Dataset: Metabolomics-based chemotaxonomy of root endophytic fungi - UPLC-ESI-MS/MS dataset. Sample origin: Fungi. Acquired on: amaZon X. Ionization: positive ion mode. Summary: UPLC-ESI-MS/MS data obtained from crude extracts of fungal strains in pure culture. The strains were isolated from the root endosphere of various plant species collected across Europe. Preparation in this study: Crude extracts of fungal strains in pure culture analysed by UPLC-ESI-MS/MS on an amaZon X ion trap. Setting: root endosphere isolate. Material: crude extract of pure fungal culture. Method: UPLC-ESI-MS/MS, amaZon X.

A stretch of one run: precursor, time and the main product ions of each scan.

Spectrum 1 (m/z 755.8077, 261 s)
strong (>30%): 437.8683
medium (5-30%): 691.0906 438.8300 438.0219 436.8865 435.8331 407.8698 374.8842
weak (<5%): 720.1702 693.1039 692.1637 505.7733 503.3661 494.0209 439.8003 436.1002 417.8041 346.8794

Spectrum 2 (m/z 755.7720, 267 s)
strong (>30%): 437.7978
medium (5-30%): 739.0463 737.1368 736.1826 711.2238 692.2725 648.1468 505.9173 489.9277 481.1164 438.8713 437.1714 435.9336 435.6638 419.9297 419.2107 417.7719 316.8614

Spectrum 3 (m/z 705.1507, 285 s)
strong (>30%): 386.9936
medium (5-30%): 388.0049 340.9782 247.0611
weak (<5%): 387.2489 385.9481 384.9335 358.9866 357.8771 356.9290 342.0287

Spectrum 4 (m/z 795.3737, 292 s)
strong (>30%): 447.8954
medium (5-30%): 598.0853 448.8881 448.0815 391.8542
weak (<5%): 778.2706 777.1984 776.5953 599.0461 598.3182 489.5221 461.0008 449.9584 447.0285 445.9068 392.8304 335.7578 329.9472

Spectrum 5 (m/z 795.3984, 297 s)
strong (>30%): 447.8949
medium (5-30%): 598.0961 597.1022 448.9177 448.0171 391.8259 335.8328
weak (<5%): 778.0466 776.8101 718.0842 672.2093 599.2285 513.0343 449.1549 416.9964 392.9808 391.9939 291.1782

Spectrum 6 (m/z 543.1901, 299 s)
strong (>30%): 526.0102 524.9122 515.0468 462.9464
medium (5-30%): 527.1504 525.8120 524.0046 516.8344 513.0306 507.9283 506.8561 483.0237 481.8657 480.9650 467.9286 464.9149 452.8979 433.7888

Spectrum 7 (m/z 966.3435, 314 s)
strong (>30%): 663.0523 662.1080
medium (5-30%): 662.2872 660.1795
weak (<5%): 765.7809 764.9210 764.5711 663.2938 661.3926 661.1939 660.4233

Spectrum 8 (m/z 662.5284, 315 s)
strong (>30%): 647.0873 645.0747 644.0430 634.1399 616.0426 577.0068 525.9036
medium (5-30%): 646.0547 628.0949 627.0345 626.1075 619.0580 618.0441 549.9397 526.9551 511.9739 508.0071 357.8015

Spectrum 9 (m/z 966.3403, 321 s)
strong (>30%): 663.0990 662.0649
medium (5-30%): 949.0831 948.1771 947.2333 705.3389 705.0815 703.9040 662.2798 661.1055 660.8660 644.1516 632.0948 427.8346
weak (<5%): 744.9908 730.8814 660.1068 644.9291

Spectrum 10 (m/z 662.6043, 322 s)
strong (>30%): 645.9941 645.0855 644.1487 626.0897 618.1160 616.0399 612.1160 581.0309 580.7719 573.1259 537.9716 526.0562 508.9126 507.9904 495.0516 438.9594
medium (5-30%): 635.1465 627.2153

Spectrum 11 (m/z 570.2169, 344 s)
strong (>30%): 555.9905 512.7710 501.8331 473.8032 356.6784 330.7720
medium (5-30%): 542.6768 541.8320 302.8358 245.7917

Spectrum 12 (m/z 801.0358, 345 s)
strong (>30%): 436.9891 386.9737
medium (5-30%): 437.9612 387.9800
weak (<5%): 783.1878 782.8269 782.3439 741.3658 738.1020 725.1089 564.8140 508.8945 487.3049 421.9380 418.9146 387.2797 385.1421 246.8888

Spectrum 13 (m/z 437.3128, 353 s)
strong (>30%): 400.9921
medium (5-30%): 418.9883 408.9601 403.0236 402.0171
weak (<5%): 421.0501 419.9413 411.1014 392.9592 382.1160 381.8477 380.8609 380.0339 378.9450 375.0528 354.0480 323.0155 311.9672

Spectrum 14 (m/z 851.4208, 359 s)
strong (>30%): 437.0070
medium (5-30%): 832.1394 817.0242 787.1952 440.0018 439.0041 437.9718 434.9465
weak (<5%): 833.2646 815.1509 814.1844 807.2723 768.2732 609.9323 439.1588 433.8938 400.9633 380.9908

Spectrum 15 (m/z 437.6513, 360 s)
strong (>30%): 403.0017 401.0026
medium (5-30%): 420.9673 418.9480 411.0098 401.9716 381.9434 305.9217 287.0842 192.8343
weak (<5%): 402.2120 391.1157 374.9594 354.1205 353.8771 294.1467 175.9907 175.0219

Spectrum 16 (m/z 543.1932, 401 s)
strong (>30%): 525.8922 524.8964
medium (5-30%): 526.9179 523.9514 514.8698 507.8304 506.8983 498.9377 497.9090 496.8940 469.8879 468.8885 298.8890 244.8952 202.8855
weak (<5%): 522.8850 324.8787 296.9102

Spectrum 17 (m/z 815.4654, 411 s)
strong (>30%): 597.9210 596.9188
medium (5-30%): 799.0488 798.0075 797.0742 796.1933 789.0093 788.0468 787.0411 770.1458 568.9404
weak (<5%): 798.1855 778.0716 772.0222 771.0877 769.1428 742.0059 735.1474

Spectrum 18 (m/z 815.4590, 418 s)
strong (>30%): 788.0371 787.0352
medium (5-30%): 799.2994 799.0486 797.9972 797.0548 789.0320 770.9012 753.1531 598.9281 597.8269 596.9125 569.9071 568.9872 524.7742 517.8657 496.9455 325.8079

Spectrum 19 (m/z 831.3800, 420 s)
strong (>30%): 814.9955 814.1630 813.2770 813.0480 812.1331 804.0295 803.0255 801.9801 799.0338 797.2331 787.1135 771.2206 769.0148 612.0359 540.9586 534.8351 338.8035
medium (5-30%): 571.9591

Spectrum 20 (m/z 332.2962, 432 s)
strong (>30%): 313.9889 304.0726 181.9266
medium (5-30%): 314.9613 305.0493 289.0089 286.0025 277.9889 276.9848 263.9962 261.9971 209.9832 197.9513 179.9884 163.9357 153.9448 139.9174 135.0397

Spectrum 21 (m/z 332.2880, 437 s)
strong (>30%): 313.9611 303.9981 181.9349
medium (5-30%): 314.9864 304.9084 289.0494 288.2253 286.0781 277.0193 267.1469 263.9074 209.9129 197.9558 197.0477 163.8845 153.9862 152.0350 135.0844

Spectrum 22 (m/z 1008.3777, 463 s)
strong (>30%): 691.0919 690.1351
medium (5-30%): 690.4106 688.2517 646.2087
weak (<5%): 745.9902 689.3568 688.6033 664.1400 647.2309

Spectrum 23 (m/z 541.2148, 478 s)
strong (>30%): 522.8499 512.9025 499.8222 498.8812
medium (5-30%): 527.8466 525.8524 524.8303 513.9115 508.8035 500.9547 497.9167 497.0191 484.8442 470.8307 466.6781 463.8979 406.9279
weak (<5%): 524.9421

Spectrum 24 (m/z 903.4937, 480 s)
strong (>30%): 886.2322 885.1880 868.1995 867.1880 827.1628 540.9139
medium (5-30%): 883.2834 858.2683 850.1808 849.2014 842.2661 841.2232 828.1739 809.1594 651.0532 542.9365 541.9119 345.0316

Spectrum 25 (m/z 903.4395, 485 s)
strong (>30%): 885.1792 867.3448
medium (5-30%): 887.2126 886.2975 886.1339 884.3585 884.0694 868.0872 857.1381 849.2332 841.1345 828.0552 824.9907 809.1792 540.9166 524.8544 344.8977 322.9512

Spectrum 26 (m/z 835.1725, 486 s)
strong (>30%): 818.0473 817.0823 799.0745
medium (5-30%): 816.1816 815.1721 800.0591 799.7570 547.9962 546.9854 529.9600 528.9712 526.9230 436.9555 328.9445 272.9396
weak (<5%): 771.1500 546.0228 310.9141

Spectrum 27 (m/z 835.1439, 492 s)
strong (>30%): 818.0472 817.1141 816.0638 800.1442 799.0273 546.9718
medium (5-30%): 818.2643 815.2055 815.0510 799.1672 772.0996 611.0271 544.9738 528.9774 500.9367 488.8715 432.8729 328.9430

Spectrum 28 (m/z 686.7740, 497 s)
strong (>30%): 669.3187 668.3500
medium (5-30%): 670.3355
weak (<5%): 659.4136 658.3350

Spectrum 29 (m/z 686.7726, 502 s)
strong (>30%): 669.3433 668.3366 396.0538
medium (5-30%): 670.3148 658.3334 426.0768 397.0748 385.0468 367.0361
weak (<5%): 659.3959 386.0653 369.1147 368.0088 357.0409 353.0856 341.0217 325.0141 272.9604

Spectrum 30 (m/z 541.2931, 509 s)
strong (>30%): 512.9153 498.8810 484.8605
medium (5-30%): 525.8191 524.8039 522.8599 514.8379 513.8675 499.8571 497.9007 490.8237 485.9071
weak (<5%): 523.8676 521.8969 508.8409 506.9216 427.8029 426.8979

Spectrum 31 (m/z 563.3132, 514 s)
strong (>30%): 544.9623
medium (5-30%): 545.9310 543.9616 527.1454 397.9291 396.9308 380.9275 378.9076
weak (<5%): 528.0370 518.0038 509.1409 379.8180 370.9872 363.1060 352.9495 274.9371 257.0475 216.9690

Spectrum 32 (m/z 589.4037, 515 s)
strong (>30%): 571.9492 570.9709
medium (5-30%): 573.0057 557.7972 557.0098 542.9481 370.7724 282.8203
weak (<5%): 572.4337 511.9026 343.9948 328.9560 317.9607 312.9960 298.8461 283.9280 244.9058 242.8729

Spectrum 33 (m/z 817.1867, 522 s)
strong (>30%): 800.0691 799.0504 781.0886 544.9869 526.8992
medium (5-30%): 801.0507 798.4642 798.1243 797.1945 782.0858 773.2459 771.3087 755.1568 546.0320 528.9268 527.9478 510.9265 509.9464

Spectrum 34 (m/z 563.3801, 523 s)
strong (>30%): 545.8837 544.9655
medium (5-30%): 544.0363 527.0224 499.0848 483.0621 397.9282 396.9135 366.8032 232.9279 192.9902
weak (<5%): 530.8737 528.2079 518.9962 369.0209 299.8971 274.9889 259.1464

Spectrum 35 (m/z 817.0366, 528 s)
strong (>30%): 800.1019 799.1014 798.2217 797.0438 544.9172 527.9370
medium (5-30%): 781.1207 780.8915 773.0359 756.0546 755.1453 545.9719 529.9641 528.8926 526.9122 524.9398 523.9860 510.8747

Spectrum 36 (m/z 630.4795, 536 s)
strong (>30%): 602.0594 575.0007 522.9298 521.9532
medium (5-30%): 603.0848 601.0930 584.0684 576.9521 575.9615 574.1567 560.0368 535.9649 509.8882 507.9296 495.9059 481.9006 480.9023 463.9208

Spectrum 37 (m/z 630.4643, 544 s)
strong (>30%): 603.1019 602.1223 576.0057 575.0201 522.9323 521.9336 509.9645
medium (5-30%): 613.0841 587.0750 573.0992 568.0166 561.0076 546.0139 521.0743 510.9042 496.9823 495.8777 480.8754

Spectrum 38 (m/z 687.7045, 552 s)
strong (>30%): 547.1355 369.0413 340.9609
medium (5-30%): 671.2098 669.1683 668.3082 668.1509 648.0481 629.9767 604.1701 549.2008 548.1639 531.0573 484.8362 395.9281 342.9590 341.9875
weak (<5%): 670.1423

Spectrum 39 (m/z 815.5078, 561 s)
strong (>30%): 799.1127 798.0881 797.1705 796.1755 523.9432
medium (5-30%): 800.1730 781.1263 779.1378 771.1084 755.1552 753.1702 599.0759 541.9510 540.8823 528.9179 522.8777 505.8958 484.9020

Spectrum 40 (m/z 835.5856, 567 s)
strong (>30%): 818.0380 817.0805
medium (5-30%): 819.2040 816.2125 799.0069 580.9923 546.8392 545.9365 544.9037 528.9791 527.9300 526.8701 516.8726 502.9209 472.9348
weak (<5%): 818.2960 754.9757 544.4600

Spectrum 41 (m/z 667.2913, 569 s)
strong (>30%): 584.9536 584.1144 583.8476 583.1685 520.0084 365.0223 303.9737 302.9833
medium (5-30%): 651.0729 649.1505 582.9357 563.9713 529.0535 520.8877 393.0047 347.0396 329.0410 304.9285

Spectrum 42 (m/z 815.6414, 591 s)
strong (>30%): 730.3821 729.3490 567.0789 551.1743
medium (5-30%): 799.1031 797.0428 731.7662 731.3220 689.2838 609.1790 595.1685 552.1866 523.1023 479.0252 463.0490 418.9334 375.0309 286.9804

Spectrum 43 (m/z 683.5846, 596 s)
strong (>30%): 666.4979 665.1116 598.1284 597.1419 557.2391 557.0520 547.0959 463.0653 419.0463 368.9593 330.9695 227.0227
medium (5-30%): 597.2772 493.1159 405.8673 332.9927 320.8655 274.7094

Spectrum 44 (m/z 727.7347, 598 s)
strong (>30%): 710.3041 708.9196 642.2446 641.3395 591.4907 546.9286 507.2028 400.0872 374.9803 270.9050
medium (5-30%): 629.3449 589.2557 473.9287 463.0838 407.1467 378.9917 331.0154 259.0204

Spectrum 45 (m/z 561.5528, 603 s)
strong (>30%): 545.2092 543.0657 541.9972 530.0218 511.0151 368.9319 367.8341 366.9384 365.0799 355.9022
medium (5-30%): 529.0534 511.8969 396.8967 394.8295 382.9279 369.1400 364.8367 177.0216

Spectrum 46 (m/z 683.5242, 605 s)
strong (>30%): 666.5715 652.3023 547.1781 533.8659 463.9591 418.9594 367.0532 356.7737 320.8656 317.0529 303.0516
medium (5-30%): 647.2407 644.2720 392.1151 380.9905 379.0216 361.9621 336.9959

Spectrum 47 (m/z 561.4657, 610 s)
strong (>30%): 385.0516 368.9912 366.9872 338.8037
medium (5-30%): 517.0854 511.0842 397.8923 310.2099 252.8657

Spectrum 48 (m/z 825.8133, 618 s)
strong (>30%): 809.4612 809.2749 795.8350 779.2698 763.3043 751.1797 749.1169 744.1474 742.1111 718.5222 674.1782 647.2095 634.9625 627.1707 540.9190 483.0297 320.8970 287.8655

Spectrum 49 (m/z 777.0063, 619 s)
strong (>30%): 775.3188 760.4256 759.4587 758.3564 757.1440 694.2805 694.0220 693.3021 679.1607 663.3344 661.4854 635.3030 507.0062 503.8041
medium (5-30%): 727.1780 551.2510 435.7678 300.8344

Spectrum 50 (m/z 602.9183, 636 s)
strong (>30%): 586.3027 300.1609 286.9598
medium (5-30%): 587.2413 584.4058 558.1522 544.3141 541.3986 352.1467 344.0530 303.9471 302.9404 282.2131 265.1061 263.8972 242.0680 205.0367 176.9204

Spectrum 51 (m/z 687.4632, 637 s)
strong (>30%): 643.2742 543.1287 355.0053 354.0490
medium (5-30%): 645.2420 644.3080 604.5264 544.0856 532.9937 505.2490 468.9558 458.9575 426.0910 425.0051 383.2579 382.9781 366.0316 356.0165

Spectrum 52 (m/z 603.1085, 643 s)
strong (>30%): 586.2683 265.0837 241.0083
medium (5-30%): 587.3228 584.3898 568.2009 544.2935 543.3035 465.0531 314.1467 300.0553 287.0323 282.1328 280.2083 250.9288 242.8968 233.0217 190.9650

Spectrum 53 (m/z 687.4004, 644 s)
strong (>30%): 659.3439 643.3398 616.2968 615.3055 533.2075 482.1338 459.0494 354.0311 326.0532
medium (5-30%): 667.6273 661.3601 660.2952 644.2203 553.0860 503.1683 371.1087 355.0433 327.0362

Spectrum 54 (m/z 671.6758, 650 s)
strong (>30%): 561.1456 532.1412 531.1318
medium (5-30%): 533.1884 287.2120 194.9281
weak (<5%): 652.5536 644.3034 589.9329 543.2404 532.6222 411.9906 378.9900 367.0215 345.0529 286.9190 241.1467 212.9594

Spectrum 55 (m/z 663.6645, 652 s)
strong (>30%): 648.2745 631.1472 624.1158 615.3030 605.4279 560.9981 552.2095 550.8343 545.2410 543.3344 495.1002 491.0843 463.9631 389.0562 388.6823 342.9761 311.1432 287.9283

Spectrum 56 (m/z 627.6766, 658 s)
strong (>30%): 583.1616 340.9235
medium (5-30%): 601.3293 584.1670 354.8610 341.9317
weak (<5%): 597.1161 592.9604 585.0872 553.0782 467.0524 462.0846 441.1155 410.9801 342.8343 307.9604 209.1779 183.0218

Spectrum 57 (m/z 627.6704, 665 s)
strong (>30%): 608.3271 601.4073 583.1932 569.0840 545.1508 480.8658 340.9096
medium (5-30%): 584.2692 583.3721 583.0305 536.7411 489.3026 467.1477 411.1149 365.0530 335.9901 311.8661 282.9279

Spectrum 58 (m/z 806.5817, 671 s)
strong (>30%): 646.2479 645.2061 384.0145
medium (5-30%): 789.2847 787.1985 723.0077 692.3661 691.3298 647.2762 624.3100 613.2184 593.2684 591.1812 546.2554 545.9703 545.0776 384.9954 266.0071

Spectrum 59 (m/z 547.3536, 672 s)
strong (>30%): 529.1678 528.9600 493.9602 382.9593 381.8991 380.9103 366.9900
medium (5-30%): 530.2233 530.0394 511.1245 499.7745 493.0201 485.0847 483.0515 356.8658 353.9283 263.9591 261.0085

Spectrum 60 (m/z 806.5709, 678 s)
strong (>30%): 789.3597 645.2079 545.1691 384.0018
medium (5-30%): 788.6825 788.3120 725.2108 724.3068 723.2737 690.1779 662.1782 656.3676 646.3243 624.3657 516.3966 471.1129 384.8663 303.0936

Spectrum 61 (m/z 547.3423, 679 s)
strong (>30%): 529.0507 381.9116 380.8971 230.9595 155.0214
medium (5-30%): 530.1144 501.2388 463.5226 368.9309 354.9547 352.9897 193.9588

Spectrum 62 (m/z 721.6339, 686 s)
strong (>30%): 706.4595 704.0853 692.5222 689.3832 689.1693 655.3655 639.1707 638.2430 585.9911 569.1157 477.9928 462.9975 440.9622 437.9594 380.9281 367.8342 311.0536 223.0852

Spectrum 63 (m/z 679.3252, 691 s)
strong (>30%): 677.4435 598.1764 597.1991
medium (5-30%): 660.3354 599.2174 462.0613 461.0030
weak (<5%): 645.2510 612.9911 600.1015 598.9104 596.8062 580.1322 531.3083 463.0115 328.9521 313.9960 296.9912

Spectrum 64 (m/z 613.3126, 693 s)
strong (>30%): 597.0023 596.3445 533.1985 532.1177 531.1151 513.0365 475.0938
medium (5-30%): 598.3658 597.2804 595.3051 595.0968 594.8309 569.0847 514.0955 410.9023 408.6572 371.8656 370.9473

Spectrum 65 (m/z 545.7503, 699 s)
strong (>30%): 513.0487 495.0966 394.9560 368.9518 364.9263 176.9564
medium (5-30%): 529.1974 514.1812 496.0335 396.9421 395.9279 372.9409 369.9169 367.0150 366.0591 354.9406 340.0114 338.9565

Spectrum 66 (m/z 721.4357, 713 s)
strong (>30%): 588.1376 587.1384 382.0016 324.9774
medium (5-30%): 704.6569 703.5445 702.5453 692.1795 675.1650 649.0536 639.0978 635.4902 633.3122 568.9592 562.8140 462.9413 427.0226 301.9904

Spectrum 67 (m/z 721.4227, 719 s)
strong (>30%): 703.5053 702.3268 688.1788 684.4294 667.9102 662.6779 640.4062 639.1270 638.0163 587.0842 525.2096 390.9281 382.9084 381.9160 356.1161 334.9280 301.9590 284.0219

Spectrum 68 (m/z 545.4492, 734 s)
strong (>30%): 513.0151 496.0060 495.0813 395.0020 368.9802 366.9321 364.9445 339.9210 338.9727 176.9044
medium (5-30%): 396.0224 368.0281 365.9464 326.0530 324.9950 314.9908 284.8663 150.0364

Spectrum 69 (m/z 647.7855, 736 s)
strong (>30%): 591.3250 441.0984
medium (5-30%): 606.3661 603.2404 592.4295 564.9290 545.1158 520.0843 502.0533 440.6814 420.4904 411.2408 402.0840 385.0695 368.9908 344.9283 290.8365 199.9595

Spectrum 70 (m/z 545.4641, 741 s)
strong (>30%): 395.9117 394.9523 369.0328
medium (5-30%): 527.0852 513.1531 464.7411 462.8702 426.2404 375.0222 371.0220 369.9527 338.9403 262.9595 237.1471 177.0723 149.9632 149.0865
weak (<5%): 313.9282

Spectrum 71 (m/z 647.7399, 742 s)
strong (>30%): 629.3665 591.2990 441.0135 385.0205 329.0090
medium (5-30%): 631.5848 630.3927 573.0845 536.1780 495.1825 442.0863 441.1765 422.8968 371.9593 367.0370 346.9221 340.9156 258.7725

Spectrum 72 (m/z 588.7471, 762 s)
strong (>30%): 570.3552 300.1276 282.1393
medium (5-30%): 571.3127 552.2867 329.9960 301.0763 298.0605 283.1829 280.1071 273.0470 270.1884 265.1353 264.1597 263.1110 252.1373
weak (<5%): 316.1697 254.1920

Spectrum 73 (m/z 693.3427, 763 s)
strong (>30%): 613.0574 612.2277 611.1476 581.1660 580.0360
medium (5-30%): 675.4418 674.5547 673.4764 659.4212 645.2553 611.3573 580.1915 579.2842 578.8794 575.2721 543.3295 461.9769 460.9796

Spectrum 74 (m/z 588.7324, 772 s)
strong (>30%): 570.3024 569.3270 300.1776 282.0123 264.1027
medium (5-30%): 571.3025 555.1615 407.2403 329.9553 301.1440 290.9281 284.0197 283.1149 282.2185 280.2216 272.9983 270.1967 252.1909
